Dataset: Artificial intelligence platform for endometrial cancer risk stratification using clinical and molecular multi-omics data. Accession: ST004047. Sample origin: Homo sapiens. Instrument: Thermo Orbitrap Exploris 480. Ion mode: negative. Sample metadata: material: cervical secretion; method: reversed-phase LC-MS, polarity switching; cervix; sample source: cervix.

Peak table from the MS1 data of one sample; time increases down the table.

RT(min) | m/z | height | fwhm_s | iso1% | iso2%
9.32 | 341.270 | 1.2e6 | 6 | - | -
9.32 | 203.941 | 1.1e6 | 58 | - | -
9.32 | 424.177 | 1.1e6 | 6 | - | -
9.32 | 689.414 | 1.1e6 | 3 | - | -
9.32 | 367.358 | 8.5e5 | 8 | - | -
9.32 | 225.059 | 7.4e5 | 19 | - | -
9.32 | 544.266 | 5.9e5 | 10 | - | -
9.32 | 622.209 | 5.3e5 | 4 | - | -
9.32 | 421.203 | 5.3e5 | 3 | - | -
9.32 | 98.956 | 4.5e5 | 12 | - | -
9.32 | 123.012 | 3.7e5 | 7 | - | -
9.33 | 383.193 | 1.8e6 | 3 | - | -
9.33 | 645.388 | 1.5e6 | 4 | - | -
9.33 | 393.374 | 4.8e5 | 7 | - | -
9.33 | 277.144 | 4.5e5 | 4 | - | -
9.33 | 122.033 | 4.5e5 | 13 | - | -
9.34 | 516.346 | 2.1e6 | 3 | - | -
9.34 | 385.252 | 7.2e5 | 3 | - | -
9.34 | 131.071 | 4.3e5 | 13 | - | -
9.34 | 1041.764 | 4.0e5 | 4 | - | -
9.34 | 473.384 | 3.6e5 | 13 | - | -
9.35 | 601.362 | 3.1e6 | 4 | 28 | -
9.35 | 355.195 | 2.8e6 | 6 | 28 | -
9.35 | 293.248 | 2.1e6 | 4 | - | -
9.35 | 434.295 | 1.9e6 | 4 | - | -
9.35 | 761.580 | 1.8e6 | 6 | 43 | -
9.35 | 492.344 | 7.5e5 | 3 | - | -
9.35 | 491.374 | 5.9e5 | 14 | - | -
9.35 | 866.591 | 4.2e5 | 5 | - | -
9.35 | 192.882 | 4.0e5 | 11 | - | -
9.35 | 379.050 | 3.9e5 | 4 | - | -
9.36 | 241.072 | 1.5e6 | 37 | - | -
9.36 | 269.248 | 1.3e6 | 14 | - | -
9.36 | 162.982 | 4.4e5 | 5 | - | -
9.36 | 403.263 | 4.2e5 | 4 | - | -
9.38 | 388.252 | 2.7e6 | 5 | 30 | -
9.38 | 418.213 | 1.4e6 | 9 | - | -
9.38 | 764.555 | 1.3e6 | 21 | 77 | -
9.38 | 573.207 | 9.0e5 | 3 | - | -
9.38 | 374.273 | 7.1e5 | 3 | - | -
9.38 | 771.517 | 4.7e5 | 9 | - | -
9.38 | 280.622 | 4.5e5 | 13 | - | -
9.38 | 283.274 | 4.3e5 | 11 | - | -
9.39 | 102.932 | 3.3e6 | 8 | - | -
9.39 | 539.431 | 3.0e6 | 7 | 38 | -
9.39 | 447.348 | 2.5e6 | 17 | 36 | -
9.39 | 687.543 | 1.9e6 | 8 | 40 | -
9.39 | 283.110 | 1.0e6 | 3 | - | -
9.39 | 851.538 | 7.8e5 | 3 | - | -
9.39 | 751.546 | 4.9e5 | 3 | - | -
9.40 | 489.277 | 1.3e6 | 3 | - | -
9.40 | 117.936 | 6.2e5 | 18 | - | -
9.40 | 787.596 | 5.3e5 | 5 | - | -
9.40 | 172.889 | 5.1e5 | 5 | - | -
9.40 | 713.559 | 4.6e5 | 3 | - | -
9.41 | 321.226 | 2.1e6 | 7 | - | -
9.41 | 373.253 | 1.9e6 | 3 | - | -
9.41 | 357.279 | 1.1e6 | 3 | - | -
9.41 | 506.288 | 1.1e6 | 7 | - | -
9.41 | 249.077 | 9.7e5 | 3 | - | -
9.41 | 100.926 | 8.4e5 | 32 | - | -
9.42 | 96.960 | 3.5e6 | 33 | - | -
9.42 | 346.242 | 3.5e6 | 3 | - | -
9.42 | 355.285 | 2.0e6 | 2 | - | -
9.42 | 321.291 | 1.3e6 | 3 | - | -
9.42 | 283.227 | 9.3e5 | 5 | - | -
9.43 | 238.579 | 1.7e6 | 33 | - | -
9.43 | 470.306 | 7.0e5 | 3 | - | -
9.44 | 161.894 | 2.6e6 | 66 | - | -
9.44 | 547.319 | 2.0e6 | 2 | - | -
9.44 | 355.158 | 1.9e6 | 3 | - | -
9.44 | 237.222 | 1.6e6 | 4 | - | -
9.44 | 409.236 | 1.6e6 | 5 | - | -
9.44 | 337.235 | 1.5e6 | 5 | - | -
9.44 | 196.854 | 1.1e6 | 7 | - | -
9.44 | 236.106 | 8.9e5 | 5 | - | -
9.44 | 341.999 | 8.7e5 | 8 | - | -
9.44 | 1040.816 | 7.0e5 | 6 | - | -
9.45 | 559.471 | 1.9e6 | 7 | - | -
9.45 | 443.295 | 1.9e6 | 7 | - | -
9.45 | 198.942 | 1.7e6 | 65 | - | -
9.45 | 493.389 | 1.3e6 | 9 | - | -
9.45 | 433.236 | 1.2e6 | 5 | - | -
9.45 | 351.220 | 1.1e6 | 7 | - | -
9.45 | 126.905 | 8.7e5 | 8 | - | -
9.45 | 220.935 | 4.7e5 | 36 | - | -
9.46 | 381.247 | 2.0e6 | 6 | - | -
9.46 | 159.979 | 2.0e6 | 97 | - | -
9.46 | 118.927 | 1.2e6 | 59 | - | -
9.46 | 470.167 | 1.1e6 | 6 | - | -
9.46 | 135.895 | 1.0e6 | 6 | - | -
9.46 | 535.400 | 8.2e5 | 4 | - | -
9.48 | 1038.809 | 3.4e6 | 6 | 73 | -
9.48 | 537.488 | 2.0e6 | 3 | - | -
9.48 | 70.313 | 1.6e6 | 3 | - | -
9.48 | 1065.828 | 1.2e6 | 3 | - | -
9.48 | 517.389 | 1.1e6 | 6 | - | -
9.48 | 1048.830 | 9.8e5 | 7 | - | -
9.48 | 87.009 | 7.7e5 | 17 | - | -
9.48 | 534.356 | 6.4e5 | 3 | - | -
